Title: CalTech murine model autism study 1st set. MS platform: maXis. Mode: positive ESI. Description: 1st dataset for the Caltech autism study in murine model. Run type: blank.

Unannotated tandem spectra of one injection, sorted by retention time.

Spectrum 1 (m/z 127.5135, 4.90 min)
strong (>30%): 125.0113 117.0059 116.0057
medium (5-30%): 123.9924 126.0069 102.9625
weak (<5%): 120.9501

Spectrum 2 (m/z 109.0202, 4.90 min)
strong (>30%): 96.0079 104.0160 87.0031 107.0148 95.0079 109.0192
medium (5-30%): 98.0133 97.9349 100.0768 79.0215

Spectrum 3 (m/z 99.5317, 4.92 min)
strong (>30%): 97.0099 95.0080 76.9954 79.0238 95.0323 96.0105 98.0091
medium (5-30%): 94.8883

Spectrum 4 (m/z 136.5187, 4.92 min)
strong (>30%): 125.0107 116.0074
medium (5-30%): 79.0195 117.0060 123.9910 87.9058 97.9937 109.9867 128.9499 104.0122
weak (<5%): 115.9782

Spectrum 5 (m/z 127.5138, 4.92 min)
strong (>30%): 117.0063 116.0060 125.0113
medium (5-30%): 123.9918 119.0137 97.9947 104.0172 85.9687 114.9829 115.9353 87.0423
weak (<5%): 117.9327

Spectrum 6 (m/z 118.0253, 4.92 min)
strong (>30%): 116.0061 106.9972
medium (5-30%): 115.9715 105.9985 116.1105 116.0639 103.0162

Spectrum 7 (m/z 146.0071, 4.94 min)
strong (>30%): 146.0068 125.0108
medium (5-30%): 116.0067 123.9914 84.9616
weak (<5%): 79.0208 133.0006 106.9989 137.0061 122.9914 137.1212 126.0036 123.9572 104.0446

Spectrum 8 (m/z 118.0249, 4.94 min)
strong (>30%): 116.0062
medium (5-30%): 106.9997 108.0003 100.0748 104.0067 105.9996 106.9516

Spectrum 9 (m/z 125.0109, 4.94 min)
strong (>30%): 116.0104 84.9590 125.0110 101.9558

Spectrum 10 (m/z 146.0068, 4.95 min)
strong (>30%): 146.0067 116.0049
medium (5-30%): 123.9903 125.0101 137.0052 114.9907 133.0001 104.0414 121.9661
weak (<5%): 116.9747 117.0006 119.1119 135.9990 79.0198

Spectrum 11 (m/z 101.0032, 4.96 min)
strong (>30%): 97.0294 101.0035 88.0245 79.0184
medium (5-30%): 86.0048 95.0048

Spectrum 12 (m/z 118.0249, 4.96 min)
strong (>30%): 116.0060
medium (5-30%): 118.0229 95.0099 79.0202 115.0335 104.0149 104.9376

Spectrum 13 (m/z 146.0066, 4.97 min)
strong (>30%): 146.0070 125.0114
medium (5-30%): 116.0057 123.9919
weak (<5%): 116.9087 137.0038 118.0006 104.0136 119.0367 114.9901 125.9980 103.9864 117.0016 122.0185

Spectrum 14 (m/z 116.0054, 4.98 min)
strong (>30%): 116.0063
medium (5-30%): 85.9974 107.0018 92.9494 113.9670

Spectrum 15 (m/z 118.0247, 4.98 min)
strong (>30%): 116.0044
medium (5-30%): 97.9944 98.0209 108.9971 109.9883

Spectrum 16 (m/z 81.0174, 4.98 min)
strong (>30%): 81.0170
medium (5-30%): 79.0196

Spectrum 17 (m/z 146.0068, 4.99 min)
strong (>30%): 146.0068 125.0119 116.0049 123.9931
medium (5-30%): 121.9655 134.9127 125.9990 137.0051 107.0032 132.9953 140.9539 79.0227 108.0008 122.9933

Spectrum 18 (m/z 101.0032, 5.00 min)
strong (>30%): 101.0032 88.0241
medium (5-30%): 79.0197 97.0294

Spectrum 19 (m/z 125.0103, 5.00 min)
strong (>30%): 99.0079 122.9945 102.9971 107.0604 84.9517 116.0035 79.0119

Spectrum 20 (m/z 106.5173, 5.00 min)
strong (>30%): 106.5199 95.0088 97.9919 98.5117 81.0698

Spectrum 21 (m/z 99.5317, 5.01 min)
strong (>30%): 95.0093 77.9938 76.9992 96.0089 89.0026 90.9479 88.0233

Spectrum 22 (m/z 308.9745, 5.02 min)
strong (>30%): 248.9680 274.0916
medium (5-30%): 250.9628 188.9669 152.9431 256.0815 249.9733 172.9442 190.9613 292.1002 141.1647 74.9290 101.0050 209.9596

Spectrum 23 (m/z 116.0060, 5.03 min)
strong (>30%): 116.0054
medium (5-30%): 97.9974 107.0061 95.0075
weak (<5%): 98.0960

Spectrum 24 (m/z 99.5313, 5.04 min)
strong (>30%): 95.0095
medium (5-30%): 88.0234 87.0576 87.0033 89.9962 97.0022 87.0351 90.9474 87.1094

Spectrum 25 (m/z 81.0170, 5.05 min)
strong (>30%): 81.0176
medium (5-30%): 76.5170 77.7839

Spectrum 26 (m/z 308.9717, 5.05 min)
strong (>30%): 248.9708 188.9652 170.9576 230.9547 250.9644 292.1050 152.9406 266.9810
medium (5-30%): 274.0930 136.9734 99.0598 239.0432 241.1080 111.1139

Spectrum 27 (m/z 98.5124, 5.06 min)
strong (>30%): 96.0103
medium (5-30%): 95.0051 87.0070 86.0043

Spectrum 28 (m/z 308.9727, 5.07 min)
strong (>30%): 248.9680 275.0934 292.1003 266.9866 152.9448 170.9584
medium (5-30%): 230.9581 172.9518 250.9668 188.9651 231.1013 197.0436 206.9727 154.9812

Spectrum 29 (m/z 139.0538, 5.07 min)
strong (>30%): 125.0108 116.0055 79.0207
medium (5-30%): 126.0102 118.0008 107.0004 98.0010 76.9994 124.9776
weak (<5%): 121.0830 107.1395 117.0054 127.0018 128.0192

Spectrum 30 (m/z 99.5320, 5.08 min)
strong (>30%): 95.0098 87.0029
medium (5-30%): 96.0085 86.0093 74.9775 97.0273 75.9956

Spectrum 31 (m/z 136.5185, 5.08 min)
strong (>30%): 116.0053 125.0107 79.0220 106.9998
medium (5-30%): 126.0086 95.0132 86.0027 117.0086 123.9954 76.9999

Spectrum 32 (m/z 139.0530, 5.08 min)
strong (>30%): 125.0102 79.0210 116.0053
medium (5-30%): 95.0088 117.0032 139.0562 107.1347 114.9902 120.0449 137.0375 118.0042 126.0063 127.0072
weak (<5%): 121.0265

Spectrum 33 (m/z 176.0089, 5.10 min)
strong (>30%): 146.0072
medium (5-30%): 125.0102 116.0054 147.0056 155.0104
weak (<5%): 137.0037 79.0222

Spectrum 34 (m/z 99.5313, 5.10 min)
strong (>30%): 86.0041 95.0097 98.0005 79.0172 93.0601
medium (5-30%): 89.0034 87.0071 81.9604

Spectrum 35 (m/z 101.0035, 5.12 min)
strong (>30%): 88.0244 101.0032 95.0094 97.0283
medium (5-30%): 90.9480 79.0215 95.1084 99.0046 84.0809 86.0071 98.0725
weak (<5%): 97.0046

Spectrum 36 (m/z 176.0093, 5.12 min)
strong (>30%): 146.0073
medium (5-30%): 125.0096 116.0039 147.0039 137.0069 155.0075
weak (<5%): 134.0123 136.9902 141.9639 146.1381 157.1232 116.1152 119.0498 106.9991

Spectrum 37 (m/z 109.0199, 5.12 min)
strong (>30%): 96.0090 95.0104 86.0050 95.0298 98.0140
medium (5-30%): 99.0091 79.0166 87.0025

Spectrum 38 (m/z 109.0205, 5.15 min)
strong (>30%): 87.0042 96.0105 109.0196 106.0016
medium (5-30%): 98.0147 104.0123 86.0005 87.0337 99.0083 95.0365 107.0181 95.0080 88.0275

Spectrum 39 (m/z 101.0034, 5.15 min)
strong (>30%): 101.0029 97.0289 88.0240
medium (5-30%): 79.0205 95.0073 84.0789 92.0816 96.8722 98.0173
weak (<5%): 97.0704

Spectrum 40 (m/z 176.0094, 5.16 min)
strong (>30%): 146.0073 116.0056 147.0051
medium (5-30%): 125.0128 137.0019 126.0074 145.9761 117.0014
weak (<5%): 156.0101 159.0064 132.0774 98.9743

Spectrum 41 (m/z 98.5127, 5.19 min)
strong (>30%): 96.0101
medium (5-30%): 95.0077 87.0061 94.9885 77.9958

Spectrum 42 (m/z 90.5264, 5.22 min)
strong (>30%): 88.0218 79.0190 86.0052
medium (5-30%): 88.0683

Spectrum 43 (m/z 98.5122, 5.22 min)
strong (>30%): 87.0045 96.0098 88.0213
medium (5-30%): 95.0097 80.9935 77.0003

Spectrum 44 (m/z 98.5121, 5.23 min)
strong (>30%): 96.0103 87.0048 86.0087
medium (5-30%): 74.9380

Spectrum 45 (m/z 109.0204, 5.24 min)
strong (>30%): 96.0097 87.0047 98.0157 95.0101
medium (5-30%): 86.0037 105.9966 107.0204 105.0149 77.0000 104.0123 88.0012 88.0231 79.0193

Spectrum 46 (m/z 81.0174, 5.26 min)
strong (>30%): 81.0177
medium (5-30%): 76.5181 79.0103

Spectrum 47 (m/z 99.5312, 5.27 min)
strong (>30%): 95.0075 96.0088 97.0138 86.9995 88.0050
medium (5-30%): 79.0208 86.0037

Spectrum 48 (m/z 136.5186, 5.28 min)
strong (>30%): 116.0052
medium (5-30%): 125.0128 123.9917 79.0217 119.0468 124.9918
weak (<5%): 125.1408

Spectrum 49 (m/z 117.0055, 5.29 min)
strong (>30%): 117.0066 77.9947
medium (5-30%): 79.0216 76.9982 86.0043 76.0400 101.0037

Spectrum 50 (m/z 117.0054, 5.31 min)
strong (>30%): 97.9868 114.9670 113.9598 74.9761 111.9850 78.0138
medium (5-30%): 117.0032

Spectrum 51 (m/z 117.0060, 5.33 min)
strong (>30%): 117.0088 86.0084 105.0037 107.9994 106.9990
medium (5-30%): 115.1560

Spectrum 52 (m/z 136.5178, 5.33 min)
strong (>30%): 125.0108 116.0055
medium (5-30%): 117.0110 108.0945 107.9993 124.9938 108.0151 123.9817 116.9104 79.0222 119.9616
weak (<5%): 95.0116

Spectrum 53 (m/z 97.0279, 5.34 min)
strong (>30%): 86.0110 95.0100 78.9838
medium (5-30%): 87.0099

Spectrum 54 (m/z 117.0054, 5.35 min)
strong (>30%): 117.0045
medium (5-30%): 86.9956 104.0139 115.0045 115.0227 97.0204

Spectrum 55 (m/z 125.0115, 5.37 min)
strong (>30%): 84.9567 105.0679 114.9858 84.0773 95.0097 92.9635

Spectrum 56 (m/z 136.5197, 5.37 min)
strong (>30%): 116.0052 125.0118
medium (5-30%): 106.9990 134.0132 79.0230 123.9926 97.9940

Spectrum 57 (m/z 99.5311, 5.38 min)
strong (>30%): 87.0051 95.0083 97.0082 95.9663 97.0281 96.0087 90.9448 92.9540
medium (5-30%): 86.0036

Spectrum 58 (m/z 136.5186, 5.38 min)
strong (>30%): 125.0099 116.0060
medium (5-30%): 79.0191 116.9116 86.0052 107.0003

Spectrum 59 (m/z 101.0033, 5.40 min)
strong (>30%): 97.0295 101.0029 88.0234
medium (5-30%): 79.0177 79.0075 86.0082 88.0068 98.0295

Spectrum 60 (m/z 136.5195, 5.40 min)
strong (>30%): 125.0113 116.0060 123.9931
medium (5-30%): 88.9181 115.0473 79.0189 115.0118 107.0849 117.9187 114.9854 118.9632 116.9304

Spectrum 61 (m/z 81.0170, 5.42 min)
strong (>30%): 81.0166
medium (5-30%): 79.5145 76.5143

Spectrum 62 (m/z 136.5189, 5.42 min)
strong (>30%): 116.0058 125.0112
medium (5-30%): 115.9836 123.9927 79.0161 118.0067 95.0144

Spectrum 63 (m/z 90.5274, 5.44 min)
strong (>30%): 88.0240
medium (5-30%): 87.0043 79.0172

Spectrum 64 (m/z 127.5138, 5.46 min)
strong (>30%): 125.0105 116.0044 117.0062 123.9887
medium (5-30%): 108.0058 116.9670 114.9650 125.0319 79.0200 86.0041 109.1039 126.0120 111.9603

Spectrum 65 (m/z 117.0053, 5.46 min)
strong (>30%): 117.0066 106.9988
medium (5-30%): 107.1206 93.9478 98.9534 115.0234

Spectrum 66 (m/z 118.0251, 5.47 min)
strong (>30%): 116.0050
medium (5-30%): 116.0710 95.0078 106.0198 100.0729 107.0014 107.9855 111.9689 113.9064

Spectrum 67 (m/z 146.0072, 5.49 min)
strong (>30%): 146.0063
medium (5-30%): 123.9901 125.0133 116.0063 137.0032 95.0089 121.9673 134.9169 100.0832 122.9939 135.0415 122.0095 133.0002
weak (<5%): 104.0109

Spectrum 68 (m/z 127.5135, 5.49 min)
strong (>30%): 116.0058 125.0090 117.0057 123.9918
medium (5-30%): 126.0094 114.0056 114.9921 110.0568 104.0257 111.1185 120.0032 107.1277

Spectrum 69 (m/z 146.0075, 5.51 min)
strong (>30%): 146.0072
medium (5-30%): 116.0036 125.0095 123.9911 132.9975 136.9984 127.9900 104.0471
weak (<5%): 123.9580 128.0801

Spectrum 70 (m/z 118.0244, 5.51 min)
strong (>30%): 116.0064
medium (5-30%): 89.0131 107.0206 107.9984 96.0192 115.9846

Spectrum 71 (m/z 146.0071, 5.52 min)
strong (>30%): 146.0087 125.0121
medium (5-30%): 116.0042 123.9916 121.9660 116.9085 122.0194 102.9464 119.0064 127.0757 95.0061 119.9753 116.8605 123.9602

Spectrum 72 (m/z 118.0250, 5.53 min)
strong (>30%): 116.0027 90.9508
medium (5-30%): 106.9830 118.0264 95.0314 74.9299

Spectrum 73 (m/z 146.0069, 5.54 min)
strong (>30%): 146.0078
medium (5-30%): 125.0089 123.9911 136.9724 107.0005 117.9021
weak (<5%): 115.0745 122.9955 127.9892 134.9778 99.9919 123.9670 121.9652 122.1247

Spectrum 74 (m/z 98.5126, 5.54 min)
strong (>30%): 96.0100 87.0034 86.0028 97.0103
medium (5-30%): 87.0980

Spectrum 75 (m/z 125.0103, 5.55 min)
strong (>30%): 99.0259

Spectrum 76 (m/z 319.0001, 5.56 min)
strong (>30%): 240.9871 180.9841 199.0001 162.9746 258.9985
medium (5-30%): 275.0196 260.9879 84.9605 242.9763 272.9463 205.1648 164.9706 170.0307 182.9801

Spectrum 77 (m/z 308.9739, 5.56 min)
strong (>30%): 248.9713 250.9653
medium (5-30%): 188.9710 230.9555 266.9807 285.0775 101.0027 172.9491 274.0890 186.0719 126.0559 263.0183 170.9534 152.9441

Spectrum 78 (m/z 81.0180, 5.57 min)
strong (>30%): 81.0175
medium (5-30%): 79.0214 76.5166

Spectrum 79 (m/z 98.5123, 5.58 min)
strong (>30%): 87.0041 95.0093 96.0111
medium (5-30%): 86.0065 88.0246 95.9449

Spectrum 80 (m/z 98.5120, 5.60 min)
strong (>30%): 96.0090 88.0239 87.0055 95.0100
medium (5-30%): 87.9324

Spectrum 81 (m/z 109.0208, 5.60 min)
strong (>30%): 96.0101 87.0033 95.0087 109.0178 99.0148
medium (5-30%): 86.0047 97.9870 77.0031 82.9970 100.0953 105.0154 106.9617 104.0157 99.9484

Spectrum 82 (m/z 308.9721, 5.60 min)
strong (>30%): 248.9681 152.9448 170.9560 230.9553
medium (5-30%): 188.9665 190.9555 171.9579 230.1168 134.0257 214.9940 284.9292 172.9425 133.1639 281.0268

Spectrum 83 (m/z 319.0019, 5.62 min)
strong (>30%): 240.9864 180.9847 258.9971
medium (5-30%): 198.9957 162.9750 241.9912 251.9769 317.0209 84.9618 200.9956 181.9856 276.0309 234.9655 288.0956

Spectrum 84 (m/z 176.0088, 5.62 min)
strong (>30%): 146.0065 125.0109
medium (5-30%): 147.0020 116.0046 137.0043 155.0079
weak (<5%): 145.8396 116.8924 154.9975 106.9994 126.0092 129.0030 116.9861 154.9699

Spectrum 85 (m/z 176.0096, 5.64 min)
strong (>30%): 146.0066
medium (5-30%): 125.0134 147.0035 155.0169 116.0020 137.0047 119.0505 163.0516 121.0328 156.9496
weak (<5%): 157.1167 152.0216 173.0075 101.0041

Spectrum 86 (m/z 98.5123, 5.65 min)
strong (>30%): 96.0104 87.0042
medium (5-30%): 88.0208 88.0081 95.0103

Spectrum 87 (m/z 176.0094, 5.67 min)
strong (>30%): 146.0077
medium (5-30%): 125.0101 116.0070 147.0020 137.0051 149.1328 155.0130
weak (<5%): 136.0157 115.0383 134.9772 156.0092 150.9713 153.9960 157.1188

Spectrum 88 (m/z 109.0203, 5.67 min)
strong (>30%): 87.0045 96.0103 95.0080
medium (5-30%): 98.0145 104.0137 86.0054 99.0061 85.9000 89.0113 95.0273

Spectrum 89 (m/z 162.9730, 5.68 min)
strong (>30%): 84.9608
medium (5-30%): 162.9711 102.9737 116.0025 103.1128 146.0266 147.0797 161.0120

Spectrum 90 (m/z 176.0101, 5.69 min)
strong (>30%): 146.0059
medium (5-30%): 116.0064 137.0055 147.0047 117.0036 125.0070 155.0134 134.9982 165.1034 138.9581
weak (<5%): 134.0148 152.9865 157.1212

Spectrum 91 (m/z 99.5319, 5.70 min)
strong (>30%): 95.0082 87.0041 96.0113
medium (5-30%): 88.0224 77.9958 88.9947 98.0097 97.9921 96.9995
